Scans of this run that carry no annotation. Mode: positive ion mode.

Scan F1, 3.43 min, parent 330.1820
{"peakList": [[225.104,999],[217.138,902],[110.074,827],[120.085,815],[245.120,770],[116.074,621],[143.122,506],[171.115,420],[208.077,374],[197.107,367],[166.063,365],[130.056,359],[167.098,303],[146.099,289],[195.093,281],[141.107,276],[185.170,276],[169.100,254],[279.146,241],[102.058,236],[169.141,236],[227.110,235],[261.141,233],[152.084,202],[226.107,202],[183.117,193],[158.098,192],[179.097,188]]}

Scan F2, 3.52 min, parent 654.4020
{"peakList": [[427.268,999],[326.217,272],[428.271,205],[330.212,188],[211.151,183],[200.146,171],[183.155,148],[229.161,132],[244.136,126],[216.105,93],[308.206,88],[195.118,83],[556.292,83],[343.207,77],[327.220,73],[314.180,71],[228.141,69],[325.195,52],[217.131,45],[212.152,44],[233.156,43],[331.214,41],[126.059,41],[226.126,40],[595.338,39],[652.421,38],[245.137,36],[197.134,36]]}

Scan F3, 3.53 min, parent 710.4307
{"peakList": [[215.145,999],[272.168,521],[710.427,519],[326.180,379],[280.174,378],[155.087,338],[439.304,309],[470.274,303],[211.151,283],[183.155,282],[229.161,273],[197.137,269],[385.254,269],[439.268,253],[199.114,218],[244.137,217],[478.280,217],[393.262,211],[213.131,204],[496.291,199],[308.169,195],[209.097,192],[227.110,190],[326.216,184],[421.257,181],[169.141,172],[324.237,171],[217.139,156]]}

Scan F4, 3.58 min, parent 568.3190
{"peakList": [[169.140,999],[338.146,361],[197.136,349],[328.234,263],[230.121,227],[229.163,172],[241.091,117],[226.126,108],[170.143,103],[409.222,101],[231.177,94],[213.096,87],[339.216,74],[195.083,72],[183.156,67],[329.239,66],[437.217,64],[255.107,63],[339.149,62],[215.147,59],[243.144,57],[198.136,57],[227.111,52],[468.263,50],[410.227,50],[326.216,48],[292.140,48],[116.075,45]]}

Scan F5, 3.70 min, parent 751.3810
{"peakList": [[489.244,999],[263.144,889],[751.380,824],[326.177,709],[261.129,575],[233.133,351],[197.132,344],[166.089,328],[360.199,309],[169.137,258],[490.246,235],[136.078,232],[461.248,191],[264.148,147],[209.096,146],[392.188,141],[342.187,117],[327.179,107],[588.312,106],[374.177,106],[262.131,91],[343.202,87],[181.101,83],[361.203,69],[293.119,57],[491.250,52],[462.250,50],[120.084,49]]}

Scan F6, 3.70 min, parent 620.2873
{"peakList": [[217.138,999],[245.134,702],[360.198,321],[233.100,287],[263.144,241],[261.095,236],[185.096,173],[116.073,152],[218.141,145],[215.143,129],[211.148,124],[167.085,122],[183.153,111],[246.136,100],[326.212,85],[120.083,79],[361.201,78],[358.149,77],[340.139,73],[229.159,72],[169.137,66],[181.075,53],[294.160,45],[341.188,44],[505.218,41],[310.219,39],[262.097,39],[243.084,38]]}

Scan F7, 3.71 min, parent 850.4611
{"peakList": [[850.462,999],[257.134,869],[621.353,620],[230.119,572],[201.142,475],[229.138,419],[593.355,382],[411.212,271],[349.228,257],[132.083,212],[360.197,201],[377.226,192],[622.354,172],[326.213,153],[258.135,144],[440.258,142],[263.141,132],[594.359,130],[183.153,105],[412.214,100],[524.299,97],[244.135,96],[264.137,95],[508.264,90],[606.338,78],[202.147,74],[211.147,73],[350.230,65]]}

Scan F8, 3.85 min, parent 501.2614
{"peakList": [[230.115,999],[155.083,622],[229.099,579],[136.077,486],[337.225,486],[229.156,468],[183.150,396],[261.126,286],[116.071,276],[245.130,276],[184.076,274],[217.135,269],[252.135,261],[213.089,251],[120.081,234],[233.129,229],[133.060,218],[365.220,157],[240.171,133],[183.092,128],[247.154,128],[231.107,126],[408.190,119],[127.087,111],[129.105,111],[251.149,107],[211.144,94],[243.172,92]]}

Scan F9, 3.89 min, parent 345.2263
{"peakList": [[110.073,999],[223.158,707],[251.154,637],[178.137,476],[166.064,289],[116.073,186],[234.129,151],[138.068,109],[224.162,101],[233.142,94],[252.156,90],[261.138,84],[229.157,82],[111.076,77],[183.152,70],[86.099,58],[179.141,58],[120.082,53],[95.063,49],[206.135,45],[205.148,44],[330.197,39],[190.137,34]]}

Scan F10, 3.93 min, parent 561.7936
{"peakList": [[136.078,999],[235.148,480],[217.137,468],[263.144,261],[230.117,196],[360.200,154],[361.201,144],[527.303,126],[245.134,114],[137.081,94],[120.083,92],[430.721,87],[264.145,87],[183.153,72],[502.272,62],[308.663,60],[218.139,59],[519.263,56],[337.229,53],[528.309,52],[236.152,52],[229.158,49],[155.086,42],[461.247,39],[422.211,38],[252.103,37],[431.224,36],[252.137,36]]}

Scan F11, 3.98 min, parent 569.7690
{"peakList": [[473.277,999],[376.223,441],[197.130,363],[169.134,342],[217.133,300],[245.130,267],[441.216,232],[263.139,207],[279.171,188],[120.081,176],[474.280,167],[525.261,151],[126.056,142],[183.149,127],[211.145,117],[136.078,113],[360.192,109],[229.155,98],[294.181,98],[525.768,97],[342.182,95],[441.719,80],[374.205,78],[243.171,76],[340.223,74],[561.253,74],[195.114,71],[377.226,70]]}

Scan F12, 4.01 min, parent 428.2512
{"peakList": [[298.175,999],[197.128,636],[199.108,539],[397.243,508],[296.196,502],[169.133,466],[263.138,445],[171.112,396],[299.180,226],[280.165,216],[369.252,154],[181.097,144],[264.140,124],[360.190,120],[199.142,118],[379.233,115],[236.140,110],[198.131,108],[398.249,102],[155.082,87],[171.149,79],[395.262,73],[120.080,70],[200.110,66],[229.155,62],[370.245,62],[297.198,61],[126.055,59]]}

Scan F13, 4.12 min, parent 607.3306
{"peakList": [[230.112,999],[217.131,455],[183.147,450],[155.081,376],[337.220,370],[213.085,347],[185.165,339],[365.217,335],[136.074,277],[229.151,230],[252.130,202],[245.125,196],[213.158,194],[231.113,190],[211.144,164],[261.123,146],[326.203,143],[116.069,138],[360.189,129],[240.166,128],[120.080,119],[399.203,115],[214.088,103],[127.085,98],[246.132,93],[218.134,92],[86.097,91],[263.135,85]]}

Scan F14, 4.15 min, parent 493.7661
{"peakList": [[136.074,999],[217.132,928],[116.070,817],[155.080,759],[245.126,589],[337.219,543],[183.148,531],[399.198,346],[252.132,302],[263.136,297],[235.143,292],[365.214,292],[240.167,200],[137.078,188],[127.086,136],[229.154,131],[302.147,122],[120.080,117],[360.191,110],[268.167,108],[400.201,105],[338.224,99],[169.132,90],[470.276,89],[156.084,85],[246.129,84],[480.276,84],[233.130,84]]}

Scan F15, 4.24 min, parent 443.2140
{"peakList": [[110.070,999],[116.070,672],[136.074,350],[120.082,240],[231.119,218],[229.151,217],[266.157,200],[188.067,192],[249.126,190],[302.150,186],[209.097,184],[84.083,181],[217.133,178],[127.084,177],[286.173,177],[182.110,175],[155.083,174],[130.060,169],[129.101,164],[177.098,148],[263.135,147],[363.202,145],[183.148,133],[321.164,131],[344.158,131],[231.098,130],[274.149,130],[377.190,130]]}

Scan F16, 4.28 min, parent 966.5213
{"peakList": [[360.189,999],[361.191,210],[508.270,188],[263.137,119],[409.204,99],[607.338,82],[509.276,61],[381.209,42],[480.278,38],[362.191,38],[459.255,34],[169.130,31]]}

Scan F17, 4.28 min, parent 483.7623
{"peakList": [[263.136,999],[169.132,829],[197.127,724],[296.194,648],[215.138,625],[245.161,601],[360.188,521],[188.142,520],[229.131,417],[374.205,416],[273.157,310],[395.259,295],[310.136,271],[409.203,255],[481.258,242],[132.079,226],[140.068,224],[361.189,200],[183.147,194],[120.080,194],[311.139,187],[381.211,180],[264.139,170],[184.139,163],[292.128,152],[166.087,151],[396.264,150],[297.197,135]]}

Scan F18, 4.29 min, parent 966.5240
{"peakList": [[360.189,999],[361.190,242],[508.271,202],[263.138,166],[409.205,144],[607.340,87],[509.276,47],[480.278,45],[410.207,44],[381.210,41],[362.193,38],[169.133,35],[459.255,31]]}

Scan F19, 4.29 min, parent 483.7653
{"peakList": [[197.126,999],[169.133,959],[263.137,947],[296.193,658],[215.136,537],[360.188,483],[395.260,454],[188.141,388],[245.162,339],[481.254,316],[409.202,314],[310.137,306],[132.079,281],[140.070,262],[185.089,258],[374.205,247],[229.131,244],[264.139,233],[393.246,229],[116.068,208],[381.210,189],[396.264,188],[367.267,180],[198.127,179],[273.157,173],[120.082,172],[266.114,171],[294.178,171]]}

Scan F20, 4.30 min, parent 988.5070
{"peakList": [[988.505,999],[480.280,129],[986.527,89],[360.189,85],[365.215,73],[482.292,58],[337.219,52],[481.278,50],[263.137,48],[724.397,43],[366.215,42],[326.205,35],[217.130,32],[361.189,32],[211.142,29],[984.509,28],[609.331,25],[726.410,25],[841.448,24],[229.153,24],[725.407,23],[661.333,23],[944.477,23],[245.125,22],[985.510,22],[945.470,21],[246.138,20],[183.147,19]]}

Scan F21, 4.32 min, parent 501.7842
{"peakList": [[229.153,999],[136.074,665],[120.080,532],[185.163,513],[217.130,495],[245.127,445],[213.159,421],[155.082,360],[429.210,257],[383.223,256],[183.150,254],[429.706,236],[211.147,211],[127.084,205],[407.192,204],[137.079,199],[233.132,190],[358.668,185],[86.096,171],[480.725,169],[188.073,164],[352.172,163],[286.175,163],[420.199,163],[323.162,156],[110.074,151],[251.111,142],[406.229,141]]}

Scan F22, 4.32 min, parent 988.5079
{"peakList": [[988.508,999],[480.279,134],[360.190,118],[986.530,112],[365.218,82],[481.291,73],[263.136,67],[482.299,55],[724.399,53],[337.223,50],[725.395,48],[233.125,44],[609.338,42],[244.131,40],[229.152,38],[841.430,37],[246.127,35],[120.079,34],[155.079,32],[245.130,31],[984.494,30],[366.223,29],[985.501,29],[483.302,27],[229.120,27],[326.207,27],[211.145,26],[361.235,26]]}

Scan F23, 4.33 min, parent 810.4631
{"peakList": [[360.190,999],[263.138,477],[361.192,236],[638.347,93],[200.138,87],[264.141,82],[228.133,52],[308.196,41],[459.259,36],[195.113,35],[639.352,34],[409.244,33],[537.299,33],[126.053,33]]}

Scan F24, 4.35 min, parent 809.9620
{"peakList": [[360.191,999],[263.138,413],[361.192,239],[200.138,69],[264.140,64],[638.350,47],[228.134,47],[308.195,42],[195.113,40],[197.128,38],[459.256,36],[537.299,32],[126.054,31]]}

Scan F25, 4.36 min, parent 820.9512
{"peakList": [[360.190,999],[707.388,696],[707.891,450],[200.139,416],[263.137,405],[708.390,233],[361.192,207],[228.133,125],[126.052,108],[155.116,99],[183.112,86],[229.154,77],[195.110,66],[708.888,65],[183.148,64],[382.172,62],[362.194,60],[264.138,58],[326.202,57],[527.796,54],[230.116,52],[169.134,51],[211.142,49],[325.186,47],[308.194,47],[459.258,44],[478.264,44],[658.872,42]]}

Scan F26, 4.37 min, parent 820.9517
{"peakList": [[360.191,999],[707.387,539],[263.138,505],[707.891,477],[200.138,386],[361.192,229],[708.389,172],[228.133,163],[708.894,99],[264.139,95],[183.148,83],[229.153,82],[195.114,78],[126.056,72],[478.260,71],[527.796,64],[382.174,63],[183.113,60],[325.186,58],[155.118,54],[201.141,50],[362.194,49],[230.111,43],[211.143,42],[213.124,41],[197.128,40],[659.365,40],[478.762,38]]}

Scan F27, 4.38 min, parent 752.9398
{"peakList": [[360.189,999],[263.138,481],[361.192,258],[264.140,101],[308.195,78],[751.434,78],[211.142,68],[409.241,59],[197.125,58],[126.053,55],[183.147,55],[229.152,53],[230.113,50],[650.390,50],[638.344,46],[391.237,44],[707.420,38],[362.195,38],[233.125,37],[169.130,37],[733.430,35],[296.189,34],[395.264,31]]}

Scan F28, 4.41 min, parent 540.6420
{"peakList": [[360.190,999],[197.128,769],[263.138,704],[200.140,660],[155.118,583],[183.149,377],[195.110,373],[308.196,326],[141.102,321],[169.132,308],[211.143,299],[229.153,299],[391.234,288],[361.190,271],[409.239,267],[201.139,258],[264.140,247],[120.080,241],[86.096,235],[238.099,235],[294.179,217],[110.071,213],[296.195,209],[250.134,192],[183.111,181],[331.154,169],[228.133,164],[116.074,161]]}

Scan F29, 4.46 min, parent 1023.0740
{"peakList": [[360.189,999],[263.137,246],[361.194,245],[653.362,103],[264.138,69],[459.259,63],[453.246,59],[638.347,49],[363.194,43],[230.111,43],[195.111,40],[226.121,37],[636.337,36],[244.125,35],[654.362,35],[620.342,34],[537.299,33],[169.132,32],[228.133,32],[197.129,32],[229.157,30],[340.155,30],[834.468,30]]}

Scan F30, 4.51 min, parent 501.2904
{"peakList": [[256.225,999],[159.090,416],[188.104,320],[130.064,288],[274.120,276],[253.127,269],[101.071,242],[129.101,223],[160.094,215],[238.214,211],[271.136,211],[288.166,207],[257.227,199],[227.110,182],[351.176,181],[141.098,171],[235.119,159],[184.107,156],[245.127,156],[183.123,150],[246.119,150],[270.158,149],[229.149,148],[456.228,142],[243.154,136],[120.081,130],[313.129,127],[211.089,126]]}

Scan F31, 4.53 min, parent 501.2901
{"peakList": [[159.091,999],[256.226,723],[101.070,455],[130.065,417],[284.219,382],[238.214,349],[188.102,324],[221.084,292],[342.660,289],[183.115,245],[187.084,236],[253.127,230],[129.103,227],[244.144,224],[184.105,221],[331.134,221],[200.099,215],[143.079,210],[333.114,210],[343.160,207],[418.174,207],[313.131,206],[148.068,204],[351.172,204],[156.078,200],[145.058,198],[220.087,198],[146.059,196]]}

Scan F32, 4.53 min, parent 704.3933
{"peakList": [[228.194,999],[205.096,559],[256.191,540],[704.390,429],[449.210,245],[188.070,213],[349.148,165],[413.273,161],[229.199,141],[257.193,131],[356.257,107],[292.126,95],[326.199,92],[331.140,87],[688.373,85],[145.060,82],[206.099,76],[227.116,76],[432.191,76],[158.096,75],[245.118,72],[200.102,66],[450.213,61],[183.147,60],[500.305,57],[229.154,55],[431.202,54],[217.133,54]]}

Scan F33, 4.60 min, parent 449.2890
{"peakList": [[256.238,999],[381.285,612],[447.288,441],[257.240,285],[200.102,260],[241.080,190],[280.239,185],[382.283,176],[254.263,135],[201.084,135],[191.146,128],[239.208,123],[276.699,123],[227.187,119],[363.271,119],[230.114,113],[119.082,104],[183.074,104],[129.100,102],[284.126,95],[171.149,94],[197.128,91],[129.064,91],[337.291,90],[155.081,89],[177.147,88],[346.243,88],[212.102,86]]}

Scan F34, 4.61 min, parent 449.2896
{"peakList": [[256.237,999],[381.284,330],[257.240,178],[254.258,164],[382.286,145],[200.101,121],[447.289,102],[201.086,78],[155.118,75],[183.112,73],[197.128,73],[363.273,73],[297.264,66],[195.078,65],[280.238,61],[168.141,60],[230.112,59],[138.089,59],[84.046,58],[241.082,56],[182.143,47],[177.147,47],[119.083,46],[255.258,45],[235.214,42],[227.187,41],[399.293,40],[95.086,40]]}

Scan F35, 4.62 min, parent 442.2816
{"peakList": [[256.236,999],[381.286,429],[257.241,162],[227.184,153],[254.258,109],[382.290,105],[204.098,89],[170.044,88],[171.149,85],[201.123,84],[319.282,77],[315.272,77],[127.122,72],[197.126,72],[109.102,70],[231.093,67],[297.267,67],[363.269,67],[337.290,60],[168.141,59],[399.294,57],[110.074,56],[216.100,53],[191.146,53],[213.125,52],[368.661,51],[356.312,50],[120.079,49]]}

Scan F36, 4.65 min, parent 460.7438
{"peakList": [[256.236,999],[257.237,416],[280.140,266],[110.069,264],[424.757,243],[270.155,188],[218.134,183],[323.178,175],[241.124,171],[264.087,164],[185.158,160],[299.095,160],[212.097,159],[229.115,156],[130.061,147],[184.075,145],[288.126,144],[207.031,136],[405.208,135],[254.174,130],[229.152,129],[235.112,128],[133.081,126],[181.110,126],[310.715,126],[225.099,123],[256.786,123],[311.178,122]]}

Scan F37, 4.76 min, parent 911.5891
{"peakList": [[911.589,999],[256.236,228],[257.237,79],[230.113,43],[244.126,42],[893.569,40],[658.355,37],[656.361,28],[894.578,27],[338.206,25],[319.153,24],[229.152,23],[869.600,23],[476.323,23],[897.591,22],[130.063,21],[278.137,21],[638.246,21],[103.127,20],[381.202,20],[870.558,20],[424.014,20],[147.073,20],[561.260,20],[212.097,20],[440.249,19],[501.164,19],[242.154,19]]}

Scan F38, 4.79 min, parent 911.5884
{"peakList": [[911.588,999],[256.236,417],[344.177,178],[328.176,166],[212.137,148],[229.149,141],[185.174,131],[407.206,130],[767.351,122],[588.314,121],[807.321,105],[731.052,102],[488.527,100],[265.145,96],[84.082,95],[833.863,95],[676.798,92],[219.092,91],[385.713,88],[620.772,87],[583.150,86],[215.132,84],[229.111,84],[423.242,84],[441.260,84],[508.144,84],[642.261,84],[742.583,84]]}

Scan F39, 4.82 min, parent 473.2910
{"peakList": [[256.237,999],[120.081,279],[381.283,273],[254.257,142],[257.242,120],[382.286,116],[219.149,114],[363.275,99],[191.148,97],[280.238,94],[197.126,90],[140.067,85],[155.116,82],[247.145,80],[470.372,76],[172.097,74],[241.085,68],[297.266,68],[263.214,66],[221.132,64],[383.285,62],[321.247,61],[168.143,59],[200.103,59],[84.076,58],[121.084,56],[239.211,55],[98.060,52]]}

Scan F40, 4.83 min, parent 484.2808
{"peakList": [[256.237,999],[481.259,375],[484.282,259],[257.240,213],[448.763,190],[482.265,187],[201.120,111],[172.095,107],[426.252,102],[155.112,101],[120.082,98],[240.094,98],[214.052,95],[462.771,92],[111.075,90],[439.757,83],[354.217,79],[358.210,78],[239.207,74],[366.187,72],[426.740,72],[216.107,70],[412.182,70],[129.100,69],[323.754,69],[334.222,68],[81.072,68],[141.101,66]]}

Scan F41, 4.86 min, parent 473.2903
{"peakList": [[256.237,999],[120.079,234],[257.241,230],[381.278,207],[219.148,204],[191.147,183],[129.102,172],[110.068,157],[343.735,144],[112.112,141],[200.106,132],[452.289,126],[241.085,125],[214.222,123],[280.240,123],[416.266,121],[356.195,117],[211.140,116],[212.098,113],[116.046,112],[130.066,112],[235.076,112],[229.155,111],[331.233,111],[470.329,111],[136.076,108],[231.111,105],[84.085,104]]}

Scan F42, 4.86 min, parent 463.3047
{"peakList": [[256.237,999],[381.284,390],[200.102,246],[159.091,175],[101.068,156],[197.127,149],[201.085,145],[212.104,145],[110.074,142],[86.097,139],[155.079,135],[257.237,128],[363.271,120],[297.257,115],[141.141,113],[220.197,109],[254.260,106],[241.082,102],[287.146,98],[316.123,93],[199.183,88],[239.136,87],[130.064,84],[230.109,84],[263.209,82],[187.148,80],[152.108,78],[362.243,73]]}

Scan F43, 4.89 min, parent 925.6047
{"peakList": [[925.602,999],[256.237,242],[922.009,80],[257.241,71],[907.585,65],[923.014,60],[229.153,50],[211.150,47],[326.206,46],[453.274,42],[218.107,41],[319.164,37],[459.349,37],[232.141,37],[374.078,34],[712.813,34],[484.235,34],[670.385,34],[674.571,34],[224.110,33],[186.126,32],[806.871,32],[650.737,32],[360.199,31],[908.093,31],[908.593,31],[432.237,31],[690.869,31]]}

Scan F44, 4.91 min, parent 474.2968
{"peakList": [[256.238,999],[474.297,230],[110.072,135],[438.777,134],[381.281,110],[374.749,107],[257.240,98],[120.081,96],[188.105,87],[86.095,87],[443.153,86],[352.738,85],[431.264,78],[429.770,73],[169.135,72],[416.771,72],[238.119,69],[439.276,66],[346.202,64],[325.183,63],[183.108,62],[427.715,60],[375.128,56],[266.110,56],[300.089,56],[84.084,55],[233.054,55],[229.155,54]]}

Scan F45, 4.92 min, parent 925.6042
{"peakList": [[925.606,999],[256.237,235],[922.009,219],[923.005,177],[606.879,138],[243.132,136],[908.598,135],[257.240,126],[238.951,105],[195.121,100],[597.766,94],[616.836,94],[770.355,94],[672.173,93],[271.180,91],[511.209,91],[499.235,90],[723.654,89],[211.146,87],[359.174,87],[741.727,87],[271.121,86],[463.193,86],[473.279,86],[531.323,86],[782.563,86],[901.999,86],[86.096,85]]}

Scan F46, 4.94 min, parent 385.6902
{"peakList": [[130.066,999],[297.126,345],[159.090,323],[298.107,242],[132.081,207],[280.097,189],[233.073,162],[188.068,160],[110.069,159],[255.130,147],[315.135,136],[206.072,134],[199.077,129],[131.066,123],[292.163,122],[309.128,118],[277.151,115],[190.067,112],[158.033,110],[355.118,109],[326.146,107],[197.058,106],[268.101,102],[170.079,90],[146.061,86],[252.150,86],[111.085,85],[258.080,83]]}

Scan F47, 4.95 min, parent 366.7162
{"peakList": [[130.064,999],[159.091,897],[188.069,891],[105.034,451],[146.063,395],[170.061,374],[227.108,337],[132.081,320],[84.079,262],[142.064,253],[187.086,253],[167.117,241],[169.077,241],[284.130,237],[140.080,222],[292.129,222],[158.094,220],[145.060,218],[272.130,214],[210.084,206],[238.216,206],[305.032,204],[228.098,195],[246.122,185],[313.134,181],[101.950,177],[136.073,177],[143.015,175]]}

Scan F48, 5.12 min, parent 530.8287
{"peakList": [[136.075,999],[129.102,734],[159.090,624],[522.311,361],[142.158,329],[130.065,251],[250.160,230],[229.161,198],[213.139,196],[258.150,178],[249.157,170],[235.119,163],[508.328,158],[170.060,154],[443.773,150],[198.120,145],[202.077,144],[217.120,143],[130.105,140],[451.777,140],[185.165,136],[373.149,136],[458.783,121],[241.147,113],[399.291,113],[341.114,111],[253.187,107],[486.246,107]]}

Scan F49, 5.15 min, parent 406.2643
{"peakList": [[406.265,999],[264.132,156],[246.121,72],[222.120,62],[226.058,57],[226.157,43],[265.132,37],[215.929,36],[341.235,36],[188.061,33],[349.183,33],[227.116,31],[283.186,31],[275.175,30],[219.098,30],[225.064,30],[146.048,29],[184.086,29],[101.060,28],[160.895,28],[232.966,28],[381.050,28],[384.180,28],[395.179,28],[84.081,27],[138.072,27],[183.017,27],[223.153,27]]}

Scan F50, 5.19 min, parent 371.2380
{"peakList": [[371.239,999],[329.190,180],[131.089,156],[141.103,100],[311.150,100],[175.931,99],[227.058,99],[270.162,97],[179.804,95],[136.999,92],[111.071,90],[136.075,90],[156.068,90],[158.985,90],[229.099,90],[125.097,89],[195.057,89],[175.080,87],[286.090,87],[327.273,87],[172.074,86],[96.043,85],[95.062,84],[303.127,84],[356.670,84],[130.070,82],[144.981,81],[199.084,81]]}

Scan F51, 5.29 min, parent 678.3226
{"peakList": [[325.129,999],[183.149,629],[353.124,587],[211.143,502],[258.049,377],[326.131,299],[326.205,220],[354.122,127],[450.174,124],[327.203,101],[116.070,97],[240.040,96],[184.152,90],[563.264,82],[212.148,52],[229.153,45],[259.050,45],[269.061,40],[351.221,39],[116.092,35],[564.273,35],[566.206,35],[452.002,34],[584.818,33],[303.931,32],[491.718,32],[491.780,32],[159.078,31]]}

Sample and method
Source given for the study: environmental samples
Acquired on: maXis
Preparation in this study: C18 reversed-phase UHPLC on a Bruker maXis Impact, positive polarity LC-MS/MS.
Study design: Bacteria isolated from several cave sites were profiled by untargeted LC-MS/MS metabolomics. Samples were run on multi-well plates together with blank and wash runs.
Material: bacterial isolate
Setting: cave
Data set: Cave Bacteria Metabolic Profiling
Keywords: Cave Bacteria
